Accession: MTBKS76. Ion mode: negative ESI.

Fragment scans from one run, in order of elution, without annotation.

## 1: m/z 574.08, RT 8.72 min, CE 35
strong (>30%): 541.94 346.05
medium (5-30%): 542.98 367.92 306.94 204.99
weak (<5%): 369.03 347.16

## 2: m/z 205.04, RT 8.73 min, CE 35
strong (>30%): 172.86 110.88
medium (5-30%): 142.89
weak (<5%): 173.89 111.95 86.96

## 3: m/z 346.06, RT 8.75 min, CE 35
strong (>30%): 210.93
medium (5-30%): 193.02 151.01
weak (<5%): 299.09 276.95 211.87

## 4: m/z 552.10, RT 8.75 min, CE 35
strong (>30%): 346.02

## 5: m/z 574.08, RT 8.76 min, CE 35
strong (>30%): 541.95
medium (5-30%): 542.89 368.01 346.00 306.92 205.01
weak (<5%): 555.82 456.07

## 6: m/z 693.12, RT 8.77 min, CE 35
strong (>30%): 345.96
medium (5-30%): 426.04 347.10
weak (<5%): 599.34 486.83 485.75 470.78

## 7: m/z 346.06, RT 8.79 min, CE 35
strong (>30%): 210.95
medium (5-30%): 193.02 150.91
weak (<5%): 249.10 212.01

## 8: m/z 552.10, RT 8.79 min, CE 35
strong (>30%): 345.94

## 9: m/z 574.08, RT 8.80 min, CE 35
strong (>30%): 541.96 346.09
medium (5-30%): 542.91 368.05 306.93 205.06
weak (<5%): 556.01 528.06 526.95 526.15 369.08 347.14 275.03

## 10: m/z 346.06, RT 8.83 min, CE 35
strong (>30%): 210.93
medium (5-30%): 212.05
weak (<5%): 286.97 278.94 276.79 271.00 193.00 150.94 139.02

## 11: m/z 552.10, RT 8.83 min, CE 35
strong (>30%): 345.94

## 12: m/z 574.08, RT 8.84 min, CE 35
strong (>30%): 541.89
medium (5-30%): 542.96 367.95 345.95 306.85 204.95
weak (<5%): 528.83 527.73 526.69 511.82 490.65 479.98 347.07

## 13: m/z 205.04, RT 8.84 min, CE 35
strong (>30%): 172.92 110.90
medium (5-30%): 142.92
weak (<5%): 174.00 130.99 111.88

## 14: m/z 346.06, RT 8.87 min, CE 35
strong (>30%): 210.91
medium (5-30%): 329.01 301.07 218.87 193.05 150.92
weak (<5%): 326.83 314.90 279.04 276.88 229.02 211.97 190.91 138.87

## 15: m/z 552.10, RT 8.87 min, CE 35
strong (>30%): 346.02
weak (<5%): 346.92

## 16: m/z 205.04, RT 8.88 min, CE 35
strong (>30%): 172.86 110.89
medium (5-30%): 173.89 142.91
weak (<5%): 112.00

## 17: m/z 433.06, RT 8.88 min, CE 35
strong (>30%): 400.86
medium (5-30%): 401.98 368.95 348.90 347.86 205.05
weak (<5%): 414.64 364.84 346.08 306.10 304.16 226.83 191.04 173.02

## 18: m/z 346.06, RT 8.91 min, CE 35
strong (>30%): 210.95
medium (5-30%): 326.89 314.93 300.98 300.08 299.07 278.87 270.75 248.96 218.87 212.05 193.03 191.06 150.95

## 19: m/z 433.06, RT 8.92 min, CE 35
strong (>30%): 400.89
medium (5-30%): 401.92 368.93 347.88 205.04 191.05
weak (<5%): 386.89 385.84 348.89 306.09 304.01 226.94 207.13 173.02

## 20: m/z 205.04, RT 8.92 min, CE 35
strong (>30%): 172.93 110.94
medium (5-30%): 143.09
weak (<5%): 174.01 130.95 112.03

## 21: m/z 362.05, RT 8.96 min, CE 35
strong (>30%): 210.97
medium (5-30%): 212.03

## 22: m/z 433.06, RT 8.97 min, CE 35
strong (>30%): 400.83
medium (5-30%): 401.87 368.99 347.75 306.03 204.93 191.05
weak (<5%): 386.96 385.98 348.88 304.10 226.93 207.10 172.99

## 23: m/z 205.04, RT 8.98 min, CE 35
strong (>30%): 172.98 110.93
medium (5-30%): 143.03
weak (<5%): 173.97 158.89 112.01

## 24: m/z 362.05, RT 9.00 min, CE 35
strong (>30%): 210.97
weak (<5%): 212.05

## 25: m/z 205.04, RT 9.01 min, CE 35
strong (>30%): 172.86 110.95
medium (5-30%): 158.89 143.01
weak (<5%): 173.92 161.09 160.00

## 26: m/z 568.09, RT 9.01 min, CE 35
strong (>30%): 549.83 386.99 191.05
medium (5-30%): 464.93 463.82 434.76 387.94 376.03 375.14 374.16 373.09 372.19 324.02 322.88

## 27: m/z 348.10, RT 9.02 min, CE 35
strong (>30%): 304.14 211.94 210.91
medium (5-30%): 330.90 329.84 313.95 305.03 302.90 272.12 271.04 234.95 219.19 213.07 207.11

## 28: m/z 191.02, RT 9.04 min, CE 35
strong (>30%): 110.88
medium (5-30%): 172.94 111.99
weak (<5%): 128.96

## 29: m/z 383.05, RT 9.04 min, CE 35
strong (>30%): 190.95

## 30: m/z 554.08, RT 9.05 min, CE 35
strong (>30%): 361.95
medium (5-30%): 190.96

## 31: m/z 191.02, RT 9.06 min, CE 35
strong (>30%): 110.85
medium (5-30%): 172.88 111.84

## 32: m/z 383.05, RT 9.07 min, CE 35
strong (>30%): 190.92

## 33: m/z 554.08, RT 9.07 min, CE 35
strong (>30%): 361.93
medium (5-30%): 190.95

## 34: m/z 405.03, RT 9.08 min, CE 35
strong (>30%): 190.96
medium (5-30%): 386.87
weak (<5%): 192.05

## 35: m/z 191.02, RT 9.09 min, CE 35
strong (>30%): 110.88
medium (5-30%): 172.98 111.97
weak (<5%): 128.94

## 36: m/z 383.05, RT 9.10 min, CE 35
strong (>30%): 190.97

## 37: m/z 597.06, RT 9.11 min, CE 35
strong (>30%): 404.91

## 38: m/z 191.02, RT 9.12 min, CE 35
strong (>30%): 110.89
medium (5-30%): 172.84
weak (<5%): 128.98 111.97

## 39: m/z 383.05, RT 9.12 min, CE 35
strong (>30%): 190.97

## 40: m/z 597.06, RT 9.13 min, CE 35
strong (>30%): 404.87

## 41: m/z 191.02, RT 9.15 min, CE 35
strong (>30%): 110.91
medium (5-30%): 172.89 111.97
weak (<5%): 128.90

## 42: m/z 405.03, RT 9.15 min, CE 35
strong (>30%): 190.99
medium (5-30%): 386.87
weak (<5%): 191.97 172.89

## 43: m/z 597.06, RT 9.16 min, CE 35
strong (>30%): 404.96

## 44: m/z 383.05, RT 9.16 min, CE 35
strong (>30%): 191.08
weak (<5%): 337.07

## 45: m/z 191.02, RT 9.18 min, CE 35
strong (>30%): 111.00
medium (5-30%): 172.87 111.96
weak (<5%): 128.91

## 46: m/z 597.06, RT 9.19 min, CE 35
strong (>30%): 404.93

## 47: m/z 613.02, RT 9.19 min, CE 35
strong (>30%): 420.93
weak (<5%): 421.97

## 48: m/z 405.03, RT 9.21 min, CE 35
strong (>30%): 190.94
medium (5-30%): 386.85 192.04

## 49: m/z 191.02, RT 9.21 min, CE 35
strong (>30%): 110.90
medium (5-30%): 172.90 111.97

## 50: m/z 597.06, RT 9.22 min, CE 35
strong (>30%): 404.86

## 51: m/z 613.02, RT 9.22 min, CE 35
strong (>30%): 420.86
weak (<5%): 421.93

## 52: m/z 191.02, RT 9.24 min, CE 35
strong (>30%): 110.94
medium (5-30%): 172.81 112.00
weak (<5%): 129.01

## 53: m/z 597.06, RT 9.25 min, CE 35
strong (>30%): 404.83
weak (<5%): 479.06

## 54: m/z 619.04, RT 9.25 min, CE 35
strong (>30%): 426.87
weak (<5%): 428.01

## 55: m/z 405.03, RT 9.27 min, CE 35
strong (>30%): 190.93
medium (5-30%): 386.88 191.90

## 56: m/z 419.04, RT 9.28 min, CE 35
strong (>30%): 190.97
medium (5-30%): 400.88 386.88
weak (<5%): 388.00 191.96

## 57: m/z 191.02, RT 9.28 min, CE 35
strong (>30%): 110.92
medium (5-30%): 172.84
weak (<5%): 129.06 112.01

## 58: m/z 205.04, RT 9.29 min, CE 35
strong (>30%): 172.92 110.95
medium (5-30%): 142.90 112.03
weak (<5%): 173.97

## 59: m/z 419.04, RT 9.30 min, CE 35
strong (>30%): 190.97
medium (5-30%): 400.99 386.87
weak (<5%): 387.98 191.93 172.94

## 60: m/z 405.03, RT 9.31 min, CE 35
strong (>30%): 190.97
medium (5-30%): 386.89 191.97
weak (<5%): 387.95
